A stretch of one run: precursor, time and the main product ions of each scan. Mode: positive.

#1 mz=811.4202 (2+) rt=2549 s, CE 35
	666.0760   21
	679.8458   48
	680.5560   44
	722.6458   21
	736.3709   100
	737.0872   86
	788.1276   24
	1065.5122   11
	1164.5441   24
	1165.4875   17

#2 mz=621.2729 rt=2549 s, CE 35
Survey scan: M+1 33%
	533.3077   5
	561.2896   100
	562.2455   21
	589.2530   11
	593.3043   32
	594.3002   6

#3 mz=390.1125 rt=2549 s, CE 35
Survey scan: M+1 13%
	137.1746   24
	308.0613   100
	344.1538   20
	347.2727   25
	363.0782   20
	371.2841   44
	372.2327   57
	374.9875   57
	376.1152   25
	380.6650   45

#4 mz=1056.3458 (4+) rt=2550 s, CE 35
	409.1039   35
	918.5383   69
	1004.7319   43
	1193.9924   39
	1228.7827   36
	1238.6058   92
	1271.4658   37
	1272.1715   100
	1300.8900   34
	1416.1748   35

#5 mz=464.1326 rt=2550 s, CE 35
	193.0722   37
	195.0970   45
	208.9507   77
	324.2796   69
	355.6635   23
	393.0252   31
	435.3217   32
	440.7963   26
	445.3314   70
	446.3377   100

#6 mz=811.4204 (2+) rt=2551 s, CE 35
	666.0178   10
	679.8212   27
	680.4749   29
	722.6293   12
	736.5725   100
	737.6163   21
	788.1801   22
	793.6727   7
	1164.4648   18
	1165.5229   11

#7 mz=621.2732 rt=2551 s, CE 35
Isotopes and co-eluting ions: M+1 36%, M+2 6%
	533.3253   5
	561.3239   100
	562.3630   19
	589.2274   10
	593.3040   29
	594.4036   6

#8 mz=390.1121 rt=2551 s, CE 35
	164.0168   28
	165.0006   23
	178.0244   21
	307.9998   100
	345.8277   16
	347.0538   31
	362.0446   18
	372.3849   42
	375.1800   31
	380.7990   28

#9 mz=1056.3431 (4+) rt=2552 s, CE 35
	746.2070   53
	778.9399   71
	925.3221   56
	942.4204   37
	956.6869   53
	996.7487   49
	1017.7397   39
	1024.6881   74
	1038.4951   100
	1118.4308   42

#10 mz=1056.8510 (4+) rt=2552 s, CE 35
	409.3015   21
	508.4368   23
	918.3376   28
	919.1946   36
	1184.7883   31
	1194.3142   27
	1271.7015   37
	1272.4462   100
	1301.0144   39
	1344.3230   29

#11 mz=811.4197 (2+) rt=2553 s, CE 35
	666.4814   7
	680.0531   48
	681.0018   10
	723.0981   8
	736.5862   100
	737.4985   18
	788.0993   17
	793.5679   8
	1164.5549   15
	1165.5618   10

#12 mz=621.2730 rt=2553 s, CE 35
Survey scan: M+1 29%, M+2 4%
	533.3446   5
	561.2662   100
	562.2877   20
	589.2300   9
	593.2845   28
	594.2713   6

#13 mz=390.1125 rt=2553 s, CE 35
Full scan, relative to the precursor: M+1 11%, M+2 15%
	137.0180   44
	165.1351   27
	307.8785   71
	346.8994   27
	348.3901   60
	362.3035   32
	372.3432   100
	375.1766   49
	375.9559   40
	380.7187   59

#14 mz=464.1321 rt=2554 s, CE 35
	195.0912   100
	208.2183   38
	209.1555   55
	267.1862   26
	372.0678   22
	418.1750   32
	427.3698   26
	445.4007   76
	446.4057   51
	448.6676   40

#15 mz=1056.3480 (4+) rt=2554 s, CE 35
	918.5562   44
	943.6418   46
	1136.4971   40
	1158.1122   88
	1271.4313   61
	1272.2255   100
	1301.1066   45
	1402.6873   40
	1463.2528   43
	1688.8210   37

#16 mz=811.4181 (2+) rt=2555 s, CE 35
	679.9144   28
	680.5569   29
	722.4365   8
	736.5849   100
	737.5035   17
	787.7967   9
	788.5170   11
	1164.5659   12
	1165.5220   10
	1221.6349   8

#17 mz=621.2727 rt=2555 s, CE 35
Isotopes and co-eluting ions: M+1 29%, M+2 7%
	533.2776   5
	561.2696   100
	562.2480   22
	589.2139   10
	593.2636   30
	594.3106   7

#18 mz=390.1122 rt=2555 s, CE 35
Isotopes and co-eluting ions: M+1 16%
	164.1223   20
	165.1398   21
	308.1237   100
	345.1547   20
	347.3813   35
	362.3670   20
	371.3253   26
	372.2355   61
	375.1095   27
	375.8976   25

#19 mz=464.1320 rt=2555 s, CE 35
	194.1276   66
	195.1050   100
	208.1847   77
	209.0745   98
	267.1900   57
	309.8877   31
	403.1197   37
	445.4147   45
	446.5180   38
	449.1859   48

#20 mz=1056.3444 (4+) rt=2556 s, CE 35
	409.7169   38
	508.2808   29
	893.6528   27
	918.4596   93
	919.1617   20
	1033.0833   19
	1155.1119   20
	1227.8362   20
	1272.0403   100
	1414.5410   34

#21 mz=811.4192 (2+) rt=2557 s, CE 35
	680.0812   47
	680.9948   11
	723.1055   9
	736.5593   100
	737.4968   19
	787.8786   12
	788.6053   10
	801.6776   10
	1164.5745   16
	1165.5913   8

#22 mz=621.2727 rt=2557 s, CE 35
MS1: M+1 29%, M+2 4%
	561.2551   100
	562.3239   19
	589.2405   11
	593.3148   28
	594.3139   7

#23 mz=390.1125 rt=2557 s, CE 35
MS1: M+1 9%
	136.9528   20
	164.0906   21
	283.7804   24
	308.0285   100
	346.2407   18
	347.3069   41
	362.2117   16
	372.3752   26
	375.1906   36
	376.3610   30

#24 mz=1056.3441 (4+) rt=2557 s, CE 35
	796.1056   24
	822.4612   25
	853.2064   23
	918.5856   65
	1073.3428   26
	1194.9608   44
	1239.2747   34
	1260.1106   30
	1271.7175   73
	1272.4368   100

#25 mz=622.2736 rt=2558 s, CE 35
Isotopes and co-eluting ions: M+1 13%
	533.2924   5
	561.3336   100
	562.2882   53
	563.3800   5
	589.2732   11
	590.2581   4
	593.3162   30
	594.3122   16

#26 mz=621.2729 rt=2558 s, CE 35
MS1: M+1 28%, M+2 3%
	533.3336   4
	561.3133   100
	562.3609   22
	589.2109   11
	593.3043   27
	594.4044   7

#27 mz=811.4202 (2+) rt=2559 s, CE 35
	666.0432   13
	679.8260   29
	680.5618   26
	722.6401   12
	736.5869   100
	737.5886   17
	788.1378   15
	793.2300   8
	1164.4949   16
	1165.5410   11

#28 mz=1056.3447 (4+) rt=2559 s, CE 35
	853.6512   10
	918.8191   47
	919.6127   13
	1215.4318   11
	1259.6869   28
	1272.2705   100
	1301.4445   15
	1462.2657   10
	1471.5023   13
	1978.9241   11

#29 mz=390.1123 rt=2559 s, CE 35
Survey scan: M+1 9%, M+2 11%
	164.0344   33
	308.1061   100
	322.0207   33
	347.2879   35
	348.4017   28
	371.1929   32
	371.9726   49
	372.7576   45
	375.2355   82
	375.9228   40

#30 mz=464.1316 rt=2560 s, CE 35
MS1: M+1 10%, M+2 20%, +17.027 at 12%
	193.0020   55
	193.9157   63
	195.0603   100
	207.9231   59
	209.0855   62
	211.1248   43
	441.1410   39
	445.4537   100
	449.1135   66
	454.5509   50

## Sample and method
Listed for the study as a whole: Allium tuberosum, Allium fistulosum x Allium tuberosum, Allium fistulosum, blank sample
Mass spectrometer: LTQ-FT (Thermo Fisher Scientific)
Sample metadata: cultivar: Nakamidori; tissue: leaf; organism: Allium fistulosum x Allium tuberosum
Dataset: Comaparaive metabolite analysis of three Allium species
